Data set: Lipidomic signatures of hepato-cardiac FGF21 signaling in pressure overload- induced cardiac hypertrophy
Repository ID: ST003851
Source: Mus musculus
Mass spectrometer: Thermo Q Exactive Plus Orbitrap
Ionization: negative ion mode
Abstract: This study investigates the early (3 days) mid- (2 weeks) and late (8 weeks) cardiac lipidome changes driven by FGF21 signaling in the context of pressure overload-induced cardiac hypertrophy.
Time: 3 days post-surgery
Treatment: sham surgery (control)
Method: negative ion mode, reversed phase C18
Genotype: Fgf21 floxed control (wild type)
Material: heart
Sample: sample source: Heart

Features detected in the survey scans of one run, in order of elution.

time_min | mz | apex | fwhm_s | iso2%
14.15 | 812.6205 | 1.1e5 | 4 | -
14.15 | 495.0287 | 6.4e4 | 42 | -
14.16 | 487.0206 | 1.0e5 | 246 | -
14.16 | 224.9952 | 7.5e4 | 77 | -
14.16 | 320.9982 | 7.4e4 | 14 | -
14.16 | 365.0049 | 6.7e4 | 66 | -
14.16 | 485.0052 | 6.3e4 | 23 | -
14.18 | 782.6076 | 2.4e5 | 6 | -
14.18 | 198.9410 | 1.5e5 | 119 | -
14.18 | 714.6093 | 9.2e4 | 3 | -
14.18 | 183.0065 | 6.7e4 | 86 | -
14.19 | 654.6056 | 8.8e4 | 3 | -
14.19 | 781.6151 | 8.3e4 | 8 | -
14.19 | 212.9970 | 7.6e4 | 4 | -
14.20 | 1026.7551 | 3.1e5 | 7 | 25
14.20 | 844.5812 | 6.2e4 | 3 | -
14.21 | 204.9396 | 2.7e5 | 116 | -
14.21 | 202.9389 | 2.0e5 | 117 | -
14.22 | 771.6401 | 1.4e5 | 4 | -
14.22 | 1463.9603 | 6.6e4 | 10 | -
14.23 | 760.6082 | 2.8e5 | 4 | -
14.23 | 804.6048 | 1.1e5 | 3 | -
14.23 | 938.6874 | 9.1e4 | 7 | -
14.23 | 1033.7496 | 8.2e4 | 7 | -
14.23 | 220.9838 | 7.2e4 | 90 | -
14.23 | 287.0127 | 6.6e4 | 47 | -
14.23 | 305.0034 | 6.3e4 | 42 | -
14.25 | 1076.7702 | 3.1e5 | 5 | 27
14.25 | 812.6082 | 1.6e5 | 7 | -
14.25 | 774.6032 | 1.1e5 | 4 | -
14.25 | 367.0204 | 9.0e4 | 45 | -
14.25 | 358.9956 | 8.5e4 | 142 | -
14.25 | 1103.7882 | 8.2e4 | 4 | -
14.26 | 872.6403 | 2.1e5 | 15 | -
14.26 | 192.9885 | 1.1e5 | 193 | -
14.26 | 577.0320 | 7.1e4 | 19 | -
14.28 | 826.6345 | 2.3e5 | 6 | -
14.28 | 778.5885 | 2.2e5 | 5 | -
14.28 | 620.5907 | 2.2e5 | 3 | -
14.28 | 620.6008 | 1.8e5 | 3 | -
14.28 | 784.6235 | 1.6e5 | 6 | -
14.28 | 308.9983 | 1.0e5 | 61 | -
14.28 | 212.9973 | 9.7e4 | 6 | -
14.28 | 333.0188 | 9.5e4 | 37 | -
14.28 | 633.0373 | 8.9e4 | 22 | -
14.28 | 253.0105 | 6.6e4 | 49 | -
14.29 | 873.6806 | 1.4e5 | 4 | -
14.29 | 846.6610 | 1.0e5 | 3 | -
14.29 | 205.0087 | 7.8e4 | 86 | -
14.29 | 350.9892 | 6.7e4 | 78 | -
14.30 | 654.6055 | 9.1e4 | 3 | -
14.31 | 201.9400 | 1.7e5 | 117 | -
14.31 | 718.6364 | 1.2e5 | 3 | -
14.31 | 335.0143 | 7.9e4 | 29 | -
14.33 | 1057.7498 | 2.6e5 | 5 | 30
14.34 | 876.6510 | 1.0e5 | 4 | -
14.34 | 1084.7744 | 9.4e4 | 6 | -
14.35 | 760.6084 | 1.7e5 | 4 | -
14.35 | 180.9884 | 1.2e5 | 243 | -
14.35 | 714.6091 | 1.2e5 | 3 | -
14.35 | 804.6044 | 9.2e4 | 4 | -
14.35 | 212.9972 | 6.9e4 | 3 | -
14.36 | 682.5922 | 3.4e5 | 3 | -
14.36 | 684.5882 | 6.7e4 | 2 | -
14.37 | 862.7123 | 2.5e5 | 6 | -
14.39 | 984.7445 | 2.1e5 | 6 | 28
14.40 | 159.8927 | 7.0e4 | 69 | -
14.41 | 226.9088 | 6.7e4 | 30 | -
14.43 | 876.6709 | 7.0e4 | 8 | -
14.45 | 694.6376 | 2.8e5 | 4 | -
14.45 | 808.6151 | 9.8e4 | 3 | -
14.48 | 782.5985 | 1.5e5 | 4 | -
14.48 | 341.8851 | 8.3e4 | 21 | -
14.49 | 902.6878 | 6.5e4 | 11 | -
14.49 | 212.9974 | 6.4e4 | 7 | -
14.51 | 199.8503 | 3.0e5 | 15 | -
14.51 | 314.8662 | 1.0e5 | 26 | -
14.52 | 820.6145 | 1.5e5 | 3 | -
14.54 | 826.6245 | 3.2e5 | 3 | 27
14.55 | 852.6506 | 1.2e5 | 5 | -
14.55 | 983.7333 | 6.6e4 | 4 | -
14.57 | 784.6237 | 1.8e5 | 8 | -
14.57 | 173.8814 | 7.6e4 | 24 | -
14.58 | 161.9125 | 3.2e5 | 6 | -
14.58 | 637.5901 | 2.8e5 | 7 | -
14.58 | 341.8582 | 2.7e5 | 6 | -
14.58 | 342.8559 | 2.4e5 | 6 | -
14.58 | 168.8352 | 2.3e5 | 6 | -
14.58 | 256.9065 | 2.2e5 | 6 | -
14.58 | 171.8843 | 2.0e5 | 20 | -
14.58 | 814.6347 | 1.9e5 | 5 | -
14.58 | 217.9005 | 1.9e5 | 5 | -
14.58 | 192.9280 | 1.9e5 | 94 | -
14.58 | 172.8292 | 1.8e5 | 5 | -
14.58 | 758.6081 | 1.8e5 | 6 | -
14.58 | 195.8544 | 1.4e5 | 8 | -
14.58 | 194.8526 | 1.2e5 | 6 | -
14.58 | 156.8971 | 9.6e4 | 8 | -
14.58 | 216.8456 | 9.6e4 | 8 | -
14.58 | 210.9161 | 8.7e4 | 8 | -
14.58 | 174.8280 | 8.3e4 | 4 | -
14.58 | 194.9235 | 8.2e4 | 25 | -
14.58 | 160.9786 | 7.9e4 | 7 | -
14.58 | 183.8552 | 7.5e4 | 7 | -
14.58 | 691.5686 | 6.8e4 | 6 | -
14.60 | 202.8564 | 3.1e5 | 22 | -
14.60 | 216.8799 | 2.7e5 | 8 | -
14.60 | 340.9410 | 2.5e5 | 6 | -
14.60 | 153.8674 | 2.5e5 | 6 | -
14.60 | 301.9561 | 2.1e5 | 7 | -
14.60 | 293.1765 | 2.0e5 | 7 | -
14.60 | 155.8645 | 1.6e5 | 6 | -
14.60 | 609.5584 | 1.4e5 | 6 | -
14.60 | 581.5274 | 1.4e5 | 6 | -
14.60 | 183.9257 | 1.4e5 | 4 | -
14.60 | 167.8333 | 1.3e5 | 5 | -
14.60 | 228.7964 | 1.3e5 | 5 | -
14.60 | 895.5570 | 1.3e5 | 4 | -
14.60 | 340.8602 | 1.3e5 | 5 | -
14.60 | 343.8536 | 1.2e5 | 6 | -
14.60 | 307.9047 | 1.1e5 | 8 | -
14.60 | 260.8992 | 1.1e5 | 6 | -
14.60 | 244.9532 | 1.0e5 | 5 | -
14.60 | 189.8605 | 9.9e4 | 6 | -
14.60 | 287.9041 | 9.8e4 | 14 | -
14.60 | 209.8222 | 9.5e4 | 10 | -
14.60 | 172.8309 | 8.7e4 | 6 | -
14.60 | 723.4985 | 8.3e4 | 41 | -
14.60 | 671.4672 | 7.4e4 | 27 | -
14.60 | 157.8998 | 7.3e4 | 12 | -
14.60 | 213.9104 | 7.1e4 | 23 | -
14.60 | 193.0862 | 6.9e4 | 18 | -
14.60 | 199.8638 | 6.9e4 | 20 | -
14.60 | 218.8752 | 6.7e4 | 12 | -
14.60 | 159.0651 | 6.5e4 | 58 | -
14.60 | 222.8404 | 6.4e4 | 5 | -
14.62 | 277.8750 | 3.2e5 | 11 | 34
14.62 | 1035.7658 | 2.3e5 | 5 | -
14.62 | 219.8748 | 2.0e5 | 12 | -
14.62 | 197.8514 | 1.5e5 | 8 | -
14.62 | 221.8293 | 1.5e5 | 14 | -
14.62 | 220.8325 | 1.2e5 | 13 | -
14.63 | 283.7820 | 9.7e4 | 25 | -
14.63 | 786.6396 | 9.1e4 | 9 | -
14.63 | 385.0114 | 6.5e4 | 77 | -
14.64 | 399.8871 | 6.3e4 | 27 | -
14.65 | 198.9036 | 9.0e4 | 29 | -
14.68 | 212.9972 | 7.6e4 | 7 | -
14.72 | 763.6050 | 2.0e5 | 3 | -
14.73 | 890.6876 | 2.0e5 | 8 | 18
14.73 | 1004.7711 | 1.4e5 | 5 | -
14.74 | 779.5999 | 3.1e5 | 6 | -
14.74 | 887.7245 | 1.9e5 | 7 | 20
14.74 | 212.9972 | 7.4e4 | 7 | -
14.74 | 1031.7895 | 6.7e4 | 5 | -
14.76 | 682.6367 | 2.6e5 | 3 | -
14.77 | 916.7036 | 1.9e5 | 8 | -
14.78 | 222.8840 | 2.8e5 | 22 | -
14.78 | 652.6262 | 1.1e5 | 3 | -
14.78 | 698.6143 | 1.0e5 | 3 | -
14.80 | 1467.9348 | 1.6e5 | 6 | -
14.80 | 207.1384 | 8.3e4 | 104 | -
14.82 | 1443.9349 | 1.7e5 | 7 | -
14.82 | 726.6634 | 7.9e4 | 4 | -
14.83 | 762.6240 | 2.1e5 | 4 | -
14.83 | 748.5561 | 1.7e5 | 3 | -
14.83 | 806.6200 | 1.4e5 | 3 | -
14.83 | 648.6231 | 1.1e5 | 4 | -
14.84 | 1038.7912 | 1.5e5 | 6 | -
14.84 | 748.5875 | 1.5e5 | 3 | -
14.84 | 648.6338 | 1.2e5 | 3 | -
14.84 | 367.0042 | 6.4e4 | 81 | -
14.85 | 473.2833 | 1.5e5 | 10 | -
14.85 | 1029.7742 | 1.3e5 | 4 | -
14.85 | 1028.7708 | 1.3e5 | 5 | -
14.85 | 985.7496 | 1.1e5 | 4 | -
14.85 | 399.0106 | 7.5e4 | 7 | -
14.85 | 747.6314 | 7.1e4 | 7 | -
14.85 | 451.0029 | 6.6e4 | 40 | -
14.85 | 678.6415 | 6.4e4 | 2 | -
14.85 | 1112.7006 | 6.3e4 | 3 | -
14.86 | 746.4727 | 8.7e4 | 6 | -
14.86 | 1367.9034 | 7.4e4 | 5 | -
14.87 | 682.6370 | 1.7e5 | 3 | -
14.87 | 581.5274 | 1.7e5 | 9 | -
14.88 | 609.5585 | 1.3e5 | 9 | -
14.89 | 481.3331 | 7.3e4 | 8 | -
14.90 | 720.6527 | 1.3e5 | 4 | -
14.92 | 817.6526 | 6.9e4 | 3 | -
14.93 | 696.6542 | 6.3e4 | 2 | -
14.94 | 1011.7653 | 1.3e5 | 8 | -
14.96 | 234.8197 | 9.5e4 | 20 | -
14.96 | 1037.7815 | 8.9e4 | 5 | -
14.97 | 1156.7273 | 2.3e5 | 3 | 31
14.98 | 311.1694 | 2.7e5 | 23 | -
14.98 | 339.2007 | 1.9e5 | 22 | -
14.98 | 1393.9190 | 1.3e5 | 7 | 48
14.98 | 1082.8181 | 7.6e4 | 4 | -
14.98 | 341.8581 | 6.9e4 | 7 | -
15.01 | 793.6153 | 2.3e5 | 3 | -
15.01 | 1467.9326 | 1.4e5 | 4 | -
15.01 | 759.4801 | 1.2e5 | 4 | -
15.02 | 722.4720 | 2.7e5 | 5 | -
15.02 | 734.4719 | 1.4e5 | 5 | -
15.09 | 879.4593 | 9.5e4 | 8 | -
15.11 | 1433.9504 | 1.8e5 | 4 | 35
15.12 | 779.5816 | 2.1e5 | 4 | -
15.12 | 772.9893 | 1.5e5 | 6 | -
15.12 | 892.7415 | 6.2e4 | 4 | -
15.13 | 1032.8017 | 1.3e5 | 4 | -
15.15 | 772.4873 | 1.5e5 | 6 | -
15.16 | 258.9008 | 1.2e5 | 6 | -
15.16 | 323.0139 | 6.5e4 | 8 | -
15.18 | 250.9948 | 7.9e4 | 9 | -
15.19 | 473.2829 | 1.6e5 | 9 | -
15.19 | 170.9863 | 6.3e4 | 7 | -
15.20 | 1483.9653 | 1.6e5 | 5 | 50
15.20 | 201.8582 | 8.4e4 | 6 | -
15.21 | 710.4715 | 3.0e5 | 3 | -
15.21 | 1040.8062 | 1.6e5 | 6 | -
15.24 | 1014.7830 | 9.5e4 | 4 | -
15.25 | 1476.4224 | 1.8e5 | 5 | -
15.25 | 1432.9356 | 1.1e5 | 4 | -
15.26 | 152.9944 | 8.6e4 | 15 | -
15.27 | 1477.9240 | 1.6e5 | 6 | -
15.27 | 1350.8485 | 7.4e4 | 5 | -
15.28 | 1477.4259 | 1.8e5 | 6 | -
15.30 | 695.4663 | 7.6e4 | 12 | -
15.31 | 222.8837 | 2.7e5 | 4 | -
15.31 | 1155.8282 | 1.1e5 | 3 | -
15.31 | 833.4654 | 8.1e4 | 5 | -
15.32 | 1157.3336 | 7.8e4 | 3 | -
15.33 | 1169.3375 | 6.7e4 | 2 | -
15.34 | 832.4625 | 2.1e5 | 11 | -
15.34 | 790.5401 | 6.5e4 | 7 | -
15.35 | 722.6676 | 2.7e5 | 4 | -
15.35 | 1210.8474 | 1.1e5 | 4 | -
15.37 | 1409.9505 | 1.8e5 | 6 | 44
15.37 | 1236.3570 | 1.1e5 | 4 | -
15.42 | 473.2829 | 1.3e5 | 14 | -
15.43 | 258.9008 | 1.7e5 | 8 | -
15.44 | 201.8582 | 1.2e5 | 7 | -
15.44 | 234.8196 | 7.3e4 | 10 | -
15.44 | 569.0241 | 6.2e4 | 12 | -
15.45 | 1461.9810 | 2.4e5 | 5 | 42
15.45 | 1429.9554 | 7.1e4 | 5 | 76
15.45 | 358.9956 | 6.8e4 | 13 | -
15.45 | 262.9951 | 6.4e4 | 8 | -
15.45 | 198.8635 | 6.2e4 | 6 | -
15.46 | 581.5269 | 9.8e4 | 23 | -
15.46 | 373.0111 | 9.7e4 | 13 | -
15.46 | 222.8838 | 3.3e5 | 5 | -
15.46 | 469.0295 | 7.1e4 | 27 | -
15.46 | 273.0169 | 6.3e4 | 13 | -
15.48 | 218.9880 | 1.0e5 | 11 | -
15.48 | 212.9101 | 9.6e4 | 8 | -
15.48 | 192.9885 | 8.8e4 | 9 | -
15.48 | 391.0024 | 7.2e4 | 8 | -
15.48 | 339.0089 | 6.6e4 | 11 | -
15.49 | 481.3328 | 7.8e4 | 11 | -
15.49 | 356.9996 | 6.2e4 | 14 | -
15.51 | 1175.3484 | 8.0e4 | 3 | -
15.51 | 1458.9792 | 7.9e4 | 3 | -
15.53 | 711.4793 | 1.8e5 | 8 | -
15.53 | 1478.4390 | 1.1e5 | 4 | -
15.53 | 1212.8623 | 1.0e5 | 3 | -
15.54 | 1199.8553 | 8.6e4 | 5 | -
15.55 | 1481.9833 | 2.3e5 | 5 | 34
15.55 | 920.7720 | 8.0e4 | 4 | -
15.57 | 834.4785 | 8.0e4 | 9 | -
15.57 | 181.0858 | 6.2e4 | 9 | -
15.59 | 831.4590 | 2.5e5 | 8 | -
15.59 | 232.9617 | 2.0e5 | 7 | -
15.60 | 946.7875 | 2.0e5 | 4 | -
15.60 | 833.4750 | 1.4e5 | 8 | -
15.60 | 846.7559 | 1.2e5 | 4 | -
15.60 | 736.4873 | 7.5e4 | 4 | -
15.62 | 749.9966 | 1.3e5 | 6 | -
15.62 | 1491.9481 | 7.4e4 | 8 | -
15.66 | 1411.9664 | 1.7e5 | 6 | 44
15.66 | 1188.3577 | 1.1e5 | 4 | -
15.66 | 750.5001 | 9.1e4 | 7 | -
15.67 | 763.5067 | 6.3e4 | 5 | -
15.70 | 1437.9819 | 2.6e5 | 7 | -
15.70 | 1224.8949 | 1.4e5 | 7 | 51
15.70 | 762.5035 | 1.1e5 | 7 | -
15.71 | 1198.8797 | 2.1e5 | 9 | 38
15.72 | 862.6853 | 1.6e5 | 4 | 27
15.75 | 258.9009 | 1.6e5 | 5 | -
15.76 | 1407.9718 | 2.9e5 | 6 | 45
15.76 | 218.9880 | 1.0e5 | 19 | -
15.76 | 611.0344 | 6.3e4 | 81 | -
15.78 | 1433.9868 | 1.8e5 | 6 | 46
15.78 | 1242.9052 | 1.3e5 | 7 | -
15.78 | 423.0081 | 8.4e4 | 13 | -
15.78 | 1373.9503 | 7.7e4 | 6 | -
15.79 | 224.8810 | 7.1e4 | 4 | -
15.81 | 1457.9847 | 3.0e5 | 6 | 48
15.81 | 1480.4554 | 7.5e4 | 5 | -
15.82 | 1189.8714 | 9.3e4 | 3 | -
15.83 | 712.4875 | 1.1e5 | 4 | -
15.87 | 1215.3809 | 6.5e4 | 5 | -
15.87 | 833.4754 | 6.3e4 | 8 | -
15.93 | 1461.0033 | 7.1e4 | 23 | -
15.94 | 1414.9861 | 7.7e4 | 9 | -
15.95 | 724.4874 | 1.8e5 | 7 | -
15.95 | 751.5107 | 9.3e4 | 6 | -
15.95 | 1177.8705 | 7.0e4 | 5 | -
15.95 | 1164.8626 | 6.8e4 | 6 | -
15.96 | 723.4804 | 1.2e5 | 6 | -
15.97 | 1100.8280 | 1.9e5 | 8 | 24
15.97 | 948.8042 | 1.3e5 | 4 | -
15.98 | 1439.9976 | 1.5e5 | 8 | 45
15.98 | 1413.9815 | 7.8e4 | 10 | -
15.99 | 750.5032 | 6.8e4 | 5 | -
16.00 | 1466.0127 | 2.8e5 | 7 | 46
16.00 | 974.8201 | 1.8e5 | 4 | 21
16.00 | 724.9897 | 1.3e5 | 7 | -
16.00 | 153.8674 | 1.0e5 | 7 | -
16.00 | 723.9817 | 9.5e4 | 7 | -
16.00 | 737.4961 | 8.8e4 | 8 | -
16.00 | 1189.8713 | 8.2e4 | 4 | -
16.00 | 732.5036 | 6.8e4 | 4 | -
16.01 | 163.8392 | 1.2e5 | 5 | -
16.01 | 194.9050 | 1.1e5 | 5 | -
16.01 | 161.9125 | 9.8e4 | 5 | -
16.01 | 165.8362 | 9.3e4 | 5 | -
16.01 | 342.8558 | 8.1e4 | 10 | -
16.01 | 216.8532 | 7.9e4 | 6 | -
16.01 | 177.8590 | 7.2e4 | 5 | -
16.01 | 178.8578 | 6.9e4 | 6 | -
16.01 | 325.1808 | 6.4e4 | 12 | -
16.02 | 1226.9109 | 2.8e5 | 8 | 37
16.02 | 180.8585 | 8.3e4 | 5 | -
16.04 | 1409.9870 | 1.3e5 | 8 | 40
16.04 | 243.9530 | 1.1e5 | 5 | -
16.04 | 265.1482 | 8.1e4 | 28 | -
16.04 | 219.8323 | 7.8e4 | 7 | -
16.04 | 340.9411 | 7.2e4 | 6 | -
16.05 | 243.8993 | 9.1e4 | 6 | -
16.06 | 186.1027 | 3.0e5 | 154 | -
16.06 | 218.9880 | 1.0e5 | 16 | -
16.11 | 487.0205 | 7.6e4 | 119 | -
16.13 | 1436.0024 | 3.0e5 | 7 | 37
16.15 | 1486.0176 | 2.4e5 | 6 | 55
16.15 | 713.4958 | 1.1e5 | 4 | -
16.16 | 739.5115 | 1.9e5 | 4 | -
16.16 | 726.5035 | 1.4e5 | 4 | -
16.20 | 293.1764 | 1.9e5 | 168 | -
16.20 | 988.8357 | 8.2e4 | 3 | -
16.23 | 258.9009 | 3.3e5 | 4 | -
16.25 | 1442.0128 | 8.1e4 | 6 | -
16.27 | 673.4824 | 1.4e5 | 84 | -
16.29 | 739.5113 | 3.3e5 | 5 | -
16.29 | 202.9389 | 2.8e5 | 39 | -
16.29 | 224.8810 | 2.1e5 | 7 | -
16.29 | 723.4804 | 2.1e5 | 5 | -
16.29 | 194.9050 | 1.9e5 | 8 | -
16.29 | 242.1761 | 1.8e5 | 8 | -
16.29 | 162.8413 | 1.7e5 | 8 | -
16.29 | 726.5024 | 1.6e5 | 4 | -
16.29 | 341.8581 | 1.5e5 | 9 | -
16.29 | 164.8383 | 1.4e5 | 6 | -
16.29 | 752.5186 | 1.4e5 | 5 | -
16.29 | 200.9393 | 1.4e5 | 10 | -
16.29 | 713.4959 | 1.3e5 | 4 | -
16.29 | 738.5031 | 1.3e5 | 5 | -
16.29 | 183.8969 | 1.0e5 | 7 | -
16.29 | 196.9006 | 9.4e4 | 8 | -
16.29 | 173.0444 | 8.8e4 | 11 | -
16.29 | 177.9021 | 8.1e4 | 6 | -
16.29 | 200.1185 | 7.6e4 | 77 | -
16.29 | 243.1601 | 7.3e4 | 50 | -
16.29 | 213.8792 | 6.9e4 | 7 | -
16.29 | 164.8880 | 6.8e4 | 9 | -
16.29 | 164.8372 | 6.7e4 | 11 | -
16.29 | 275.1658 | 6.6e4 | 7 | -
16.29 | 1415.9974 | 6.6e4 | 8 | -
16.31 | 180.8585 | 1.8e5 | 12 | -
16.31 | 177.8590 | 1.2e5 | 12 | -
16.31 | 340.8601 | 1.0e5 | 7 | -
16.31 | 261.9144 | 9.0e4 | 8 | -
16.31 | 216.8533 | 6.6e4 | 15 | -
16.32 | 174.8599 | 1.1e5 | 11 | -
16.32 | 160.8915 | 6.6e4 | 15 | -
16.34 | 976.8356 | 3.2e5 | 3 | 28
16.34 | 178.8578 | 1.1e5 | 12 | -
16.34 | 343.8535 | 6.8e4 | 10 | -
16.34 | 182.8606 | 6.5e4 | 11 | -
16.35 | 701.4958 | 1.3e5 | 4 | -
16.35 | 1426.9843 | 1.1e5 | 8 | -
16.37 | 1438.0177 | 9.9e4 | 7 | -
16.37 | 311.1639 | 8.0e4 | 36 | -
16.38 | 1002.8507 | 9.5e4 | 4 | -
16.40 | 218.9881 | 1.1e5 | 16 | -
16.40 | 405.0172 | 1.0e5 | 118 | -
16.40 | 902.8200 | 6.5e4 | 4 | -
16.41 | 262.9952 | 6.4e4 | 43 | -
16.42 | 465.0182 | 6.7e4 | 75 | -
16.46 | 356.9996 | 6.4e4 | 36 | -
